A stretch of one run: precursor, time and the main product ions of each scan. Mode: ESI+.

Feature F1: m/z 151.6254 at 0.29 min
ProductMz | I(rel)
--- | ---
150.089 | 1879
149.037 | 1611
147.026 | 1141
146.028 | 10000
139.035 | 2014
136.023 | 1410
135.031 | 5103
134.038 | 2820
133.085 | 3558
132.098 | 1410
130.038 | 1611
129.016 | 2081
128.044 | 2014
128.017 | 2618
114.122 | 2752
110.032 | 1745
110.008 | 1611
109.915 | 1477
106.046 | 3895
100.078 | 1276
91.052 | 1812
83.015 | 2014

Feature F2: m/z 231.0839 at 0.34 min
ProductMz | I(rel)
--- | ---
231.082 | 10000
219.020 | 1154
215.033 | 961
212.092 | 1154
212.063 | 934
209.984 | 1044
205.025 | 577
190.948 | 797
186.005 | 549
172.063 | 494
150.126 | 549
148.939 | 522
143.077 | 549
142.089 | 824
142.061 | 604
131.973 | 632
129.103 | 577
128.983 | 824
125.061 | 714
118.088 | 659
88.076 | 522
86.062 | 1016

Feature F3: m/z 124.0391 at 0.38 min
ProductMz | I(rel)
--- | ---
124.038 | 10000
106.038 | 572
97.007 | 681
84.960 | 654
76.065 | 354

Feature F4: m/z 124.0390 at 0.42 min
ProductMz | I(rel)
--- | ---
124.038 | 10000
106.026 | 843

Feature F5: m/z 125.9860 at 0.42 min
ProductMz | I(rel)
--- | ---
102.970 | 649
84.960 | 10000
81.010 | 992

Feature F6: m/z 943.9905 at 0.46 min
ProductMz | I(rel)
--- | ---
943.992 | 10000
876.004 | 1099
851.088 | 632
836.374 | 879
812.958 | 604
804.009 | 714
777.904 | 879
770.107 | 687
766.438 | 687
761.592 | 742
683.061 | 632
606.849 | 604
578.956 | 604
558.993 | 632
545.927 | 714
505.058 | 824
340.010 | 906
267.061 | 577
245.031 | 714
231.081 | 604
220.047 | 1071
185.027 | 742

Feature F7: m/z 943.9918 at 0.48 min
ProductMz | I(rel)
--- | ---
944.001 | 10000
940.989 | 983
824.263 | 983
823.007 | 712
816.305 | 1152
729.457 | 779
705.241 | 1085
684.471 | 1017
679.837 | 712
611.345 | 847
564.306 | 1187
555.952 | 1220
553.627 | 1051
491.922 | 814
487.388 | 1288
485.196 | 881
422.432 | 814
387.890 | 1458
360.888 | 881
324.100 | 847
241.997 | 916
155.983 | 746

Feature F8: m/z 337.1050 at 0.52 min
ProductMz | I(rel)
--- | ---
337.105 | 10000
335.250 | 1138
335.166 | 1375
335.120 | 1232
335.057 | 1090
333.126 | 1232
319.189 | 1042
301.136 | 1042
291.032 | 1090
265.068 | 1327
246.982 | 1611
240.025 | 1279
224.040 | 1042
217.000 | 1232
215.050 | 1232
207.036 | 1185
186.980 | 1042
178.083 | 1185
175.151 | 1470
174.981 | 1090
171.955 | 1659
84.960 | 1042

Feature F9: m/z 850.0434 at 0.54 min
ProductMz | I(rel)
--- | ---
850.049 | 4309
809.006 | 1989
807.999 | 10000
807.913 | 1022
751.584 | 801
675.984 | 1299
656.976 | 967
655.966 | 829
648.883 | 829
635.370 | 1022
633.325 | 801
630.487 | 718
605.428 | 718
563.966 | 1575
542.964 | 718
480.470 | 994
451.957 | 884
325.382 | 801
305.966 | 939
287.002 | 773
245.938 | 1215
162.959 | 746

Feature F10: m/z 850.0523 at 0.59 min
ProductMz | I(rel)
--- | ---
850.045 | 4385
810.005 | 917
809.010 | 1948
808.001 | 10000
807.768 | 859
776.586 | 745
695.990 | 745
693.992 | 917
675.979 | 1461
655.962 | 888
563.977 | 1175
543.951 | 888
541.326 | 831
539.782 | 945
497.880 | 831
477.228 | 802
395.972 | 974
359.009 | 1060
354.159 | 945
318.050 | 974
257.954 | 802
236.968 | 745

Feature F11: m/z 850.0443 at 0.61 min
ProductMz | I(rel)
--- | ---
850.046 | 2170
809.019 | 798
808.989 | 712
808.001 | 10000
807.924 | 590
795.859 | 469
763.117 | 469
739.438 | 486
675.982 | 1198
640.759 | 486
583.969 | 434
569.022 | 486
550.920 | 469
543.971 | 521
505.356 | 469
411.010 | 434
368.983 | 434
299.934 | 451
247.934 | 434
245.940 | 486
236.961 | 417
154.985 | 469

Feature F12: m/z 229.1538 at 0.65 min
ProductMz | I(rel)
--- | ---
229.157 | 10000
213.087 | 506
207.203 | 428
204.973 | 1439
204.957 | 1323
203.945 | 1129
203.039 | 817
186.958 | 1050
184.960 | 817
177.962 | 1050
177.070 | 856
175.983 | 1012
160.973 | 623
159.973 | 1129
147.042 | 934
142.969 | 1050
133.022 | 545
130.966 | 895
128.949 | 1089
118.941 | 778
111.970 | 895

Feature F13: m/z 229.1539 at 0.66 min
ProductMz | I(rel)
--- | ---
229.154 | 10000
222.972 | 732
209.980 | 586
208.042 | 1135
204.974 | 952
193.927 | 403
187.035 | 806
186.986 | 989
186.955 | 1245
173.125 | 513
171.969 | 916
162.968 | 769
159.966 | 586
154.019 | 1099
153.961 | 696
132.075 | 842
109.078 | 916
85.105 | 1099

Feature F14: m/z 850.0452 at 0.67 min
ProductMz | I(rel)
--- | ---
850.048 | 2111
809.991 | 551
808.997 | 848
808.092 | 711
807.994 | 10000
779.564 | 573
681.676 | 573
675.984 | 848
672.011 | 619
633.515 | 551
618.486 | 551
596.979 | 619
563.981 | 619
543.957 | 872
523.958 | 1307
452.923 | 551
406.011 | 688
330.962 | 757
299.913 | 596
245.937 | 711
234.059 | 528
171.994 | 734

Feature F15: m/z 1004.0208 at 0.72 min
ProductMz | I(rel)
--- | ---
945.971 | 1506
944.990 | 2500
943.987 | 10000
937.537 | 822
895.121 | 891
849.551 | 1233
779.332 | 1267
778.410 | 959
717.974 | 925
708.088 | 959
669.582 | 925
614.665 | 1096
584.507 | 788
568.625 | 925
567.696 | 891
502.980 | 891
488.911 | 788
470.671 | 1096
422.952 | 959
379.145 | 788
366.408 | 856
344.933 | 891

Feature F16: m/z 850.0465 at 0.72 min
ProductMz | I(rel)
--- | ---
850.052 | 3484
809.994 | 573
809.003 | 1814
808.074 | 811
808.001 | 10000
807.929 | 1312
767.628 | 668
731.748 | 597
686.478 | 597
675.989 | 1909
611.673 | 836
597.866 | 549
538.440 | 525
530.792 | 955
500.894 | 597
486.538 | 525
431.944 | 525
390.009 | 764
359.941 | 1671
306.894 | 597
299.931 | 787
258.986 | 668

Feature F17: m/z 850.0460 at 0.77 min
ProductMz | I(rel)
--- | ---
850.035 | 2993
809.230 | 610
808.993 | 1674
807.997 | 10000
789.912 | 512
786.216 | 472
760.960 | 512
740.958 | 670
727.612 | 571
699.216 | 670
682.909 | 472
677.034 | 492
675.985 | 984
653.838 | 472
653.265 | 807
584.942 | 571
481.901 | 709
462.242 | 591
266.930 | 472
246.917 | 945
228.090 | 649
210.027 | 472

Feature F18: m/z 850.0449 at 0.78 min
ProductMz | I(rel)
--- | ---
850.055 | 6675
810.017 | 1085
809.011 | 1133
808.001 | 10000
807.922 | 1012
790.922 | 674
719.314 | 674
716.880 | 578
705.219 | 530
681.344 | 578
668.867 | 723
621.325 | 892
588.516 | 723
584.953 | 530
563.964 | 795
436.121 | 602
391.008 | 844
320.933 | 554
246.925 | 723
236.957 | 626
233.029 | 554
155.980 | 699

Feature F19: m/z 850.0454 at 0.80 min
ProductMz | I(rel)
--- | ---
850.042 | 4810
808.994 | 1254
808.116 | 758
808.000 | 10000
807.900 | 933
676.016 | 1050
656.981 | 729
598.204 | 1487
571.146 | 729
563.974 | 845
557.535 | 699
509.997 | 1078
482.008 | 816
475.954 | 991
380.998 | 699
354.989 | 699
325.996 | 1108
292.915 | 671
248.915 | 991
233.079 | 904
167.070 | 729
120.063 | 991

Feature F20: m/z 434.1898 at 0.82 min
ProductMz | I(rel)
--- | ---
434.189 | 10000
432.091 | 810
415.136 | 880
413.210 | 810
394.190 | 810
392.176 | 986
333.070 | 845
331.215 | 810
309.203 | 1478
299.163 | 1232
282.900 | 880
272.142 | 1338
270.128 | 845
240.168 | 880
235.053 | 1197
234.956 | 810
233.112 | 810
201.069 | 1725
198.147 | 810
184.140 | 951
169.090 | 1902
126.136 | 1302

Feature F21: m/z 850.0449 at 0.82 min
ProductMz | I(rel)
--- | ---
809.017 | 3037
808.001 | 10000
807.881 | 839
769.106 | 741
740.614 | 642
724.821 | 568
675.983 | 790
672.871 | 839
655.987 | 765
639.706 | 593
585.475 | 642
583.949 | 1013
563.964 | 938
502.481 | 593
444.188 | 568
442.063 | 1136
351.941 | 692
289.939 | 593
265.075 | 1037
262.939 | 716
221.947 | 543
163.036 | 692

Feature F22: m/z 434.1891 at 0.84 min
ProductMz | I(rel)
--- | ---
434.189 | 10000
432.224 | 512
416.173 | 533
387.228 | 555
376.129 | 597
353.156 | 469
349.889 | 576
346.058 | 555
342.016 | 576
319.945 | 682
317.923 | 618
267.184 | 555
259.183 | 533
257.194 | 490
254.176 | 490
240.167 | 1237
229.120 | 448
201.048 | 917
169.098 | 1365
159.056 | 597
158.059 | 768
127.087 | 533

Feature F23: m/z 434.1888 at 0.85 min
ProductMz | I(rel)
--- | ---
434.185 | 10000
428.673 | 530
416.182 | 763
394.919 | 551
390.172 | 487
348.083 | 487
332.932 | 763
326.906 | 826
323.153 | 1144
323.107 | 635
309.207 | 551
301.863 | 784
299.935 | 593
299.152 | 530
235.051 | 530
234.985 | 530
201.069 | 1356
196.086 | 614
169.098 | 2500
129.141 | 572
127.089 | 487
101.007 | 508

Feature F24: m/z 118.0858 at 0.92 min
ProductMz | I(rel)
--- | ---
118.087 | 10000
96.001 | 425

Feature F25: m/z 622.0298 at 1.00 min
ProductMz | I(rel)
--- | ---
622.031 | 10000
558.023 | 644
553.951 | 559
540.010 | 966
506.095 | 526
475.988 | 458
457.990 | 763
455.988 | 559
414.968 | 492
413.976 | 746
393.972 | 492
373.966 | 441
304.965 | 593
289.994 | 424
287.937 | 678
270.002 | 610
243.943 | 542
225.947 | 407
210.916 | 458
187.024 | 407
167.936 | 508
158.053 | 475

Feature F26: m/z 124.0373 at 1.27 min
ProductMz | I(rel)
--- | ---
116.676 | 4515
84.960 | 10000

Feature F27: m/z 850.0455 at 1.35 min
ProductMz | I(rel)
--- | ---
850.041 | 2369
808.997 | 796
808.002 | 10000
807.911 | 524
713.762 | 583
677.972 | 563
675.989 | 1068
674.287 | 524
630.740 | 466
607.892 | 563
583.975 | 660
575.571 | 621
573.608 | 583
525.962 | 544
475.174 | 486
429.318 | 505
350.961 | 505
317.137 | 446
284.195 | 486
279.979 | 446
173.933 | 563
153.989 | 621

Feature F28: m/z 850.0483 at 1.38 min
ProductMz | I(rel)
--- | ---
850.054 | 3123
808.999 | 1805
807.999 | 10000
765.501 | 568
760.080 | 527
741.015 | 912
740.415 | 507
675.975 | 1460
674.358 | 527
635.565 | 710
592.859 | 832
556.113 | 730
497.543 | 548
443.005 | 568
357.945 | 811
328.040 | 568
289.991 | 507
279.968 | 690
268.091 | 568
243.942 | 649
145.045 | 487
79.997 | 670

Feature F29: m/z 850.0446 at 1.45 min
ProductMz | I(rel)
--- | ---
850.033 | 3169
809.008 | 1542
808.064 | 643
808.002 | 10000
740.253 | 664
714.225 | 621
675.990 | 1049
670.977 | 600
606.304 | 835
571.529 | 621
563.982 | 600
533.754 | 750
468.449 | 600
431.943 | 578
405.961 | 621
384.125 | 578
297.935 | 921
268.913 | 685
266.925 | 750
253.108 | 750
246.935 | 578
191.064 | 557

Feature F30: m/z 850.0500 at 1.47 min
ProductMz | I(rel)
--- | ---
850.044 | 4761
810.018 | 852
808.993 | 752
807.999 | 10000
807.865 | 1178
778.610 | 727
729.036 | 777
685.162 | 652
675.977 | 1830
637.978 | 827
603.827 | 777
603.034 | 1203
476.410 | 827
457.997 | 777
359.955 | 852
342.926 | 902
339.942 | 1478
312.039 | 752
287.108 | 627
266.929 | 927
254.969 | 627
232.922 | 652

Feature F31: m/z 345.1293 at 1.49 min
ProductMz | I(rel)
--- | ---
345.129 | 10000
330.146 | 856
329.113 | 775
327.113 | 1390
323.071 | 775
322.034 | 775
308.088 | 856
302.141 | 1283
302.121 | 829
295.871 | 802
284.114 | 1498
274.079 | 775
259.112 | 1310
242.095 | 1792
213.088 | 802
213.023 | 749
199.120 | 775
185.034 | 749
159.066 | 749
146.100 | 1096
132.045 | 2112
130.062 | 802

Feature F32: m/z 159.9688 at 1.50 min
ProductMz | I(rel)
--- | ---
159.966 | 5200
158.017 | 1121
144.080 | 10000
141.960 | 4304
131.969 | 1838
114.973 | 673
113.961 | 2377
105.993 | 1211
98.969 | 1121
97.967 | 3499
90.947 | 986

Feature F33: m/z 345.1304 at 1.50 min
ProductMz | I(rel)
--- | ---
345.128 | 10000
343.186 | 2578
331.212 | 728
327.122 | 3586
325.143 | 1149
309.116 | 1064
302.130 | 1344
285.135 | 1400
284.122 | 1177
281.122 | 980
256.121 | 672
243.098 | 672
237.099 | 1484
223.016 | 700
218.152 | 672
212.108 | 840
199.187 | 784
199.109 | 756
187.023 | 756
172.093 | 897
168.096 | 840
162.109 | 728

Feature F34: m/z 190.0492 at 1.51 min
ProductMz | I(rel)
--- | ---
190.048 | 10000
181.022 | 443
180.978 | 499
178.915 | 665
173.031 | 388
167.973 | 1108
166.970 | 526
163.025 | 416
162.047 | 1163
160.910 | 554
128.055 | 1469

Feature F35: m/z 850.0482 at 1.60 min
ProductMz | I(rel)
--- | ---
850.037 | 3547
847.225 | 1035
837.278 | 887
828.564 | 739
809.001 | 2634
808.002 | 10000
807.882 | 764
675.979 | 1059
674.101 | 911
661.074 | 862
612.967 | 739
587.988 | 1010
535.382 | 862
526.152 | 837
461.142 | 837
451.956 | 1059
433.040 | 764
428.694 | 837
411.935 | 837
386.171 | 911
334.007 | 764
297.070 | 862

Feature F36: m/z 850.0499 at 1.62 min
ProductMz | I(rel)
--- | ---
850.049 | 5522
808.994 | 3008
807.998 | 10000
756.803 | 1049
749.017 | 1014
703.703 | 979
677.105 | 1224
675.983 | 1294
675.907 | 1189
655.649 | 1224
566.105 | 979
551.209 | 1084
514.485 | 1189
501.504 | 1049
440.050 | 1014
429.070 | 1294
423.427 | 1154
359.111 | 979
319.939 | 1504
317.137 | 1783
314.056 | 1294
269.076 | 1014

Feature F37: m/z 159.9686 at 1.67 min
ProductMz | I(rel)
--- | ---
159.968 | 2051
154.953 | 2179
153.955 | 3076
145.090 | 2307
144.047 | 10000
135.975 | 1538
134.055 | 4102
131.974 | 2693
128.956 | 3206
125.070 | 3333
116.051 | 2693
114.972 | 3333
113.966 | 2563
97.968 | 1666
95.015 | 2563

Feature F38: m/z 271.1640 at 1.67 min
ProductMz | I(rel)
--- | ---
271.166 | 10000
269.104 | 837
256.046 | 813
253.160 | 739
253.110 | 714
248.982 | 665
245.043 | 1232
237.080 | 640
226.042 | 961
219.207 | 714
217.053 | 690
208.092 | 616
208.036 | 714
178.090 | 690
174.090 | 566
172.107 | 813
172.010 | 566
162.050 | 591
155.044 | 566
154.084 | 911
135.094 | 788
87.054 | 640

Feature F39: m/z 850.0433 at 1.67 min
ProductMz | I(rel)
--- | ---
850.051 | 2076
808.999 | 1677
808.000 | 10000
719.157 | 591
675.987 | 591
631.209 | 447
622.140 | 671
605.519 | 639
526.105 | 495
486.244 | 511
422.132 | 447
372.125 | 543
367.110 | 463
348.189 | 623
319.930 | 991
299.926 | 751
283.113 | 479
281.030 | 447
245.118 | 479
230.036 | 479
177.100 | 495
166.016 | 463

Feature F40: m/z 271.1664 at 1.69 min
ProductMz | I(rel)
--- | ---
263.993 | 5078
263.148 | 3232
262.104 | 6153
252.045 | 6924
238.029 | 3847
237.039 | 4770
236.014 | 4618
234.996 | 3695
230.054 | 5848
226.042 | 10000
224.087 | 5078
224.033 | 4310
210.076 | 3384
202.020 | 5693
179.119 | 8465
172.104 | 6308
171.058 | 3232
155.087 | 3539
154.087 | 5078
152.068 | 4462
144.097 | 3384
127.041 | 3695

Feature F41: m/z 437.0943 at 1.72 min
ProductMz | I(rel)
--- | ---
435.214 | 933
435.186 | 933
433.856 | 718
398.244 | 742
393.065 | 694
389.121 | 765
386.216 | 765
369.001 | 861
360.971 | 694
347.125 | 789
311.134 | 765
308.079 | 814
297.074 | 1100
283.043 | 981
282.141 | 909
273.076 | 861
272.116 | 718
269.169 | 1053
231.045 | 1005
230.041 | 10000
169.065 | 742
134.049 | 789

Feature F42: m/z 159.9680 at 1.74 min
ProductMz | I(rel)
--- | ---
159.967 | 10000
157.010 | 1968
150.980 | 1721
148.038 | 1147
146.972 | 2131
144.045 | 2050
142.100 | 2705
141.959 | 5820
140.004 | 1968
133.050 | 2295
128.942 | 3936
125.000 | 2131
117.946 | 1558
114.967 | 2050
113.964 | 3362
113.062 | 2377

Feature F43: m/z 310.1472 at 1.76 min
ProductMz | I(rel)
--- | ---
310.146 | 10000
301.210 | 690
296.959 | 565
292.077 | 941
287.086 | 690
283.055 | 627
280.077 | 670
274.071 | 586
260.029 | 586
257.005 | 732
249.176 | 586
245.075 | 879
221.042 | 1130
208.188 | 523
207.992 | 774
157.076 | 858
146.029 | 2551
143.052 | 649
136.050 | 670
120.077 | 670
100.022 | 963
85.101 | 670

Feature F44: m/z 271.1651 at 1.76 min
ProductMz | I(rel)
--- | ---
271.164 | 10000
268.962 | 1483
262.198 | 837
254.143 | 837
244.122 | 989
225.122 | 875
223.093 | 1103
206.100 | 989
206.045 | 837
185.105 | 798
180.020 | 1064
174.034 | 875
171.079 | 912
161.035 | 837
153.067 | 837
144.991 | 1368
128.075 | 837
110.060 | 1103
97.064 | 912
95.051 | 875
87.052 | 1216
84.081 | 1331

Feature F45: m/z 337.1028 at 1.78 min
ProductMz | I(rel)
--- | ---
337.105 | 10000
335.151 | 2268
335.109 | 1482
335.070 | 2964
332.869 | 1204
330.175 | 1204
322.188 | 2130
317.115 | 1573
293.117 | 2130
287.157 | 1666
273.204 | 1296
263.165 | 1204
197.965 | 1250
192.048 | 1296
180.999 | 1945
166.088 | 1204
139.003 | 1250
121.063 | 1528
114.067 | 1204
107.049 | 1204
102.055 | 1250
99.042 | 1296

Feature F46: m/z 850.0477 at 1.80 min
ProductMz | I(rel)
--- | ---
850.046 | 2032
809.017 | 1941
808.006 | 10000
738.256 | 959
725.632 | 708
695.990 | 936
693.996 | 708
682.873 | 731
682.080 | 867
666.182 | 662
663.370 | 776
588.695 | 753
558.267 | 662
494.241 | 639
460.147 | 639
405.076 | 685
356.308 | 708
329.080 | 753
319.935 | 1096
317.925 | 845
276.108 | 685
197.051 | 639

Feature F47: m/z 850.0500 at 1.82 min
ProductMz | I(rel)
--- | ---
850.051 | 2042
847.378 | 630
809.000 | 1622
808.002 | 10000
800.598 | 630
732.289 | 801
676.010 | 1183
671.060 | 668
634.028 | 687
608.244 | 859
590.990 | 840
544.247 | 611
448.145 | 611
320.115 | 935
315.149 | 649
245.939 | 916
203.089 | 897
191.091 | 782
177.070 | 649
175.046 | 706
167.072 | 592
153.987 | 573

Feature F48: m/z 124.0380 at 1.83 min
ProductMz | I(rel)
--- | ---
124.039 | 10000
121.048 | 1751
113.961 | 2044
110.974 | 1533
102.968 | 1824
90.948 | 3941
84.960 | 1679

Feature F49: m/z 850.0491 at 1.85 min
ProductMz | I(rel)
--- | ---
850.053 | 1720
848.273 | 548
843.608 | 624
808.990 | 1172
807.999 | 10000
807.928 | 548
807.893 | 718
783.733 | 567
712.160 | 662
696.071 | 643
675.977 | 1191
620.689 | 567
605.638 | 832
581.254 | 605
547.540 | 624
494.018 | 681
478.995 | 699
463.175 | 529
342.082 | 624
280.256 | 567
245.885 | 624
175.075 | 681

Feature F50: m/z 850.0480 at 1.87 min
ProductMz | I(rel)
--- | ---
850.055 | 6528
847.354 | 816
847.220 | 1097
820.284 | 893
808.997 | 3342
808.005 | 10000
807.926 | 1658
679.497 | 1122
625.127 | 893
616.451 | 816
601.231 | 842
600.231 | 765
563.967 | 1071
469.024 | 842
456.399 | 816
366.910 | 944
359.940 | 1021
293.054 | 1046
232.929 | 919
180.031 | 740
136.074 | 842
86.063 | 816

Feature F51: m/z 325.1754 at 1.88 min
ProductMz | I(rel)
--- | ---
325.174 | 10000
307.160 | 398
306.094 | 444
300.021 | 429
295.059 | 383
253.097 | 398
253.038 | 383
227.179 | 383
227.161 | 414
225.125 | 812
207.112 | 950
207.076 | 459
206.077 | 383
200.080 | 398
183.124 | 551
169.019 | 383
161.084 | 414
157.105 | 398
140.063 | 383
135.087 | 459
131.081 | 367
84.078 | 367

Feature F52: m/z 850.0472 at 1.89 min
ProductMz | I(rel)
--- | ---
850.048 | 6528
807.999 | 10000
807.923 | 2759
693.736 | 984
679.540 | 820
676.977 | 929
675.979 | 1284
675.926 | 956
669.187 | 820
621.656 | 1038
606.786 | 901
574.171 | 929
557.220 | 929
509.140 | 792
478.926 | 1038
478.161 | 820
454.132 | 1066
403.923 | 792
364.177 | 820
348.130 | 929
346.676 | 847
219.069 | 820

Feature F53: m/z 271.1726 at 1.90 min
ProductMz | I(rel)
--- | ---
271.171 | 1198
269.127 | 692
258.926 | 522
250.174 | 476
242.149 | 522
229.199 | 492
208.043 | 507
202.146 | 461
192.078 | 814
191.069 | 10000
191.011 | 446
189.134 | 692
188.199 | 461
177.073 | 492
165.092 | 2581
155.120 | 1475
151.078 | 446
150.066 | 952
139.123 | 430
112.110 | 1490
107.048 | 1643
107.026 | 430

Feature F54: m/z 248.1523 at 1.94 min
ProductMz | I(rel)
--- | ---
248.151 | 10000
240.146 | 235
230.205 | 455
229.202 | 1802
227.149 | 565
226.095 | 786
225.089 | 4670
210.071 | 325
201.782 | 320
198.095 | 220
182.071 | 285
163.040 | 345
156.120 | 195
155.118 | 1937
155.033 | 210
132.053 | 195
129.137 | 340
120.056 | 210
119.049 | 851
112.110 | 270
91.056 | 280
84.081 | 400

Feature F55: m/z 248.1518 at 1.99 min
ProductMz | I(rel)
--- | ---
248.152 | 10000
244.041 | 520
240.139 | 681
229.287 | 520
227.150 | 573
226.090 | 986
225.091 | 4336
220.087 | 484
220.030 | 430
218.133 | 466
207.054 | 538
202.100 | 448
182.073 | 430
173.003 | 466
163.039 | 896
155.113 | 2275
141.074 | 412
129.143 | 645
119.046 | 825
117.097 | 502
112.110 | 448
84.080 | 1290

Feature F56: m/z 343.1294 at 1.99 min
ProductMz | I(rel)
--- | ---
343.128 | 10000
341.273 | 613
329.692 | 672
325.113 | 1305
299.135 | 533
281.202 | 533
258.160 | 771
235.057 | 533
227.177 | 988
222.046 | 514
219.133 | 593
215.107 | 712
201.106 | 870
181.098 | 672
164.149 | 652
152.066 | 593
141.066 | 573
136.074 | 553
130.120 | 553
126.093 | 593
119.074 | 632
95.025 | 573

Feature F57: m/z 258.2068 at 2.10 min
ProductMz | I(rel)
--- | ---
258.204 | 10000
247.784 | 956
241.120 | 465
240.192 | 2920
234.028 | 930
231.004 | 543
223.051 | 1137
223.024 | 646
222.185 | 543
209.241 | 517
208.972 | 672
205.003 | 491
195.025 | 569
189.053 | 878
187.929 | 646
186.023 | 1085
181.076 | 543
174.950 | 388
154.989 | 930
145.099 | 723
137.097 | 723
135.116 | 594

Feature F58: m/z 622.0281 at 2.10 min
ProductMz | I(rel)
--- | ---
622.029 | 10000
619.213 | 396
605.065 | 409
540.023 | 626
535.282 | 613
475.994 | 626
431.068 | 396
430.172 | 485
425.171 | 421
415.959 | 613
331.956 | 1099
323.139 | 434
291.940 | 562
290.924 | 651
287.940 | 524
245.942 | 741
243.938 | 524
229.957 | 409
223.937 | 549
212.914 | 409
180.970 | 421
137.060 | 434

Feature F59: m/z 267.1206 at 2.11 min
ProductMz | I(rel)
--- | ---
259.042 | 4546
251.101 | 5225
246.908 | 7954
244.070 | 9321
234.146 | 3635
230.980 | 4319
212.105 | 7046
206.988 | 3635
194.084 | 4092
192.102 | 6138
191.076 | 7500
181.100 | 5908
180.075 | 6592
170.940 | 4319
163.099 | 5225
158.068 | 3181
149.129 | 6362
148.906 | 7725
136.038 | 10000
122.065 | 5683
111.110 | 7046
85.020 | 5000

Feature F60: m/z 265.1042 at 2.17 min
ProductMz | I(rel)
--- | ---
265.102 | 10000
251.099 | 461
249.179 | 691
249.004 | 822
246.126 | 559
237.027 | 1020
226.027 | 855
222.088 | 724
221.167 | 592
219.073 | 559
211.025 | 526
201.056 | 691
196.074 | 428
195.953 | 1086
192.052 | 888
150.121 | 789
126.023 | 954
122.069 | 855
121.067 | 1053
116.069 | 658
101.019 | 855

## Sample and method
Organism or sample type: Mus musculus
Instrument: maXis
Study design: Metabolomics of a mouse model of autism induced by maternal immune stimulation (poly I:C) in pregnant mice, with offspring or dams carrying or not Streptococcus colonization. Many tissues and biofluids (feces, brain, liver, placenta, intestine, serum, urine) were sampled.
Material: feces
Dataset: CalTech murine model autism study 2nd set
